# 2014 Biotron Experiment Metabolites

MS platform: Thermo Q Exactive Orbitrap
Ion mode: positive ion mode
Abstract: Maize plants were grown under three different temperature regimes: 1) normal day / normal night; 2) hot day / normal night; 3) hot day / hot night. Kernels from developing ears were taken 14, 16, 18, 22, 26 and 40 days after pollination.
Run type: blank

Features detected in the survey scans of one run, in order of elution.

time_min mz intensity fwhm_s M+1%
12.03 274.274 1.6e5 7 22
12.03 82.023 6.9e4 2 -
12.03 102.046 5.8e4 11 -
12.04 265.105 1.4e5 4 -
12.04 123.551 4.8e4 25 -
12.04 153.091 6.2e4 6 -
12.04 101.099 4.1e4 40 -
12.05 113.060 7.8e4 10 -
12.05 145.076 3.8e4 35 -
12.06 171.102 1.0e5 5 -
12.06 193.159 4.9e4 5 -
12.06 122.512 4.1e4 17 -
12.06 230.248 8.0e4 7 -
12.06 82.023 8.0e4 2 -
12.07 83.053 1.7e5 8 -
12.07 102.023 6.7e4 7 -
12.07 99.015 4.0e4 4 -
12.08 83.046 5.2e4 5 -
12.09 111.538 4.7e4 13 -
12.11 89.507 2.8e5 2 -
12.11 100.040 5.5e4 218 -
12.11 298.274 1.7e5 4 15
12.11 280.264 5.3e4 4 -
12.11 218.646 5.2e4 4 -
12.11 361.343 3.8e4 2 -
12.12 354.241 4.3e4 5 -
12.12 89.507 2.8e5 2 -
12.12 112.040 3.9e4 4 -
12.12 315.253 3.8e4 5 -
12.14 101.083 4.2e4 25 -
12.15 101.044 4.2e4 28 -
12.15 102.008 6.1e4 25 -
12.16 158.964 1.5e5 207 -
12.16 126.078 1.0e5 11 -
12.16 82.023 7.3e4 7 -
12.16 89.507 2.7e5 4 -
12.16 367.332 4.3e4 4 -
12.17 409.162 9.8e4 4 34
12.17 425.136 3.7e4 5 -
12.17 111.538 3.6e4 7 -
12.18 83.046 5.9e4 3 -
12.18 83.082 1.6e5 7 -
12.19 362.267 4.2e4 10 -
12.20 83.041 1.6e5 2 -
12.20 172.170 1.1e5 4 -
12.20 310.238 4.1e4 11 -
12.20 308.220 4.0e4 4 -
12.20 94.548 6.3e4 20 -
12.20 102.046 4.5e4 3 -
12.21 102.023 5.3e4 7 -
12.21 294.243 6.4e4 8 -
12.22 295.227 2.5e5 14 22
12.22 478.294 2.1e5 22 -
12.22 335.220 7.6e4 13 -
12.22 101.061 6.4e4 4 -
12.22 335.239 4.7e4 4 -
12.22 331.248 4.0e4 5 -
12.22 99.014 3.6e4 7 -
12.22 126.078 1.0e5 6 -
12.22 83.072 5.1e4 3 -
12.22 102.008 5.0e4 4 -
12.22 378.262 3.7e4 5 -
12.23 82.023 6.5e4 1 -
12.23 83.046 6.3e4 5 -
12.24 277.180 1.7e5 4 -
12.24 83.081 1.5e5 2 -
12.24 262.144 7.2e4 4 -
12.24 277.216 4.4e4 16 -
12.24 328.212 3.9e4 5 -
12.25 102.046 4.5e4 3 -
12.26 112.040 4.0e4 8 -
12.26 316.285 3.4e5 5 23
12.26 298.274 6.8e4 5 -
12.26 479.298 5.7e4 21 -
12.28 82.023 6.3e4 3 -
12.28 83.073 4.5e4 5 -
12.28 227.164 3.8e4 16 -
12.29 269.212 1.3e5 7 -
12.29 216.097 8.8e4 3 -
12.29 113.036 5.8e4 8 -
12.29 233.151 4.3e4 3 -
12.29 319.188 3.8e4 22 -
12.29 112.520 4.1e4 5 -
12.29 211.170 3.7e4 9 -
12.30 276.194 1.9e5 4 18
12.30 333.167 8.6e4 4 -
12.30 82.023 6.6e4 3 -
12.30 332.280 3.6e4 2 -
12.30 254.212 1.3e5 4 -
12.31 89.507 2.9e5 11 -
12.32 209.154 7.9e4 10 -
12.33 337.236 1.7e5 8 23
12.33 200.238 1.3e5 15 16
12.33 190.541 4.8e4 5 -
12.33 332.280 4.3e4 3 -
12.34 83.081 1.7e5 3 -
12.34 126.078 9.7e4 3 -
12.34 309.170 3.9e4 4 -
12.35 102.023 5.1e4 7 -
12.35 381.262 3.7e4 5 -
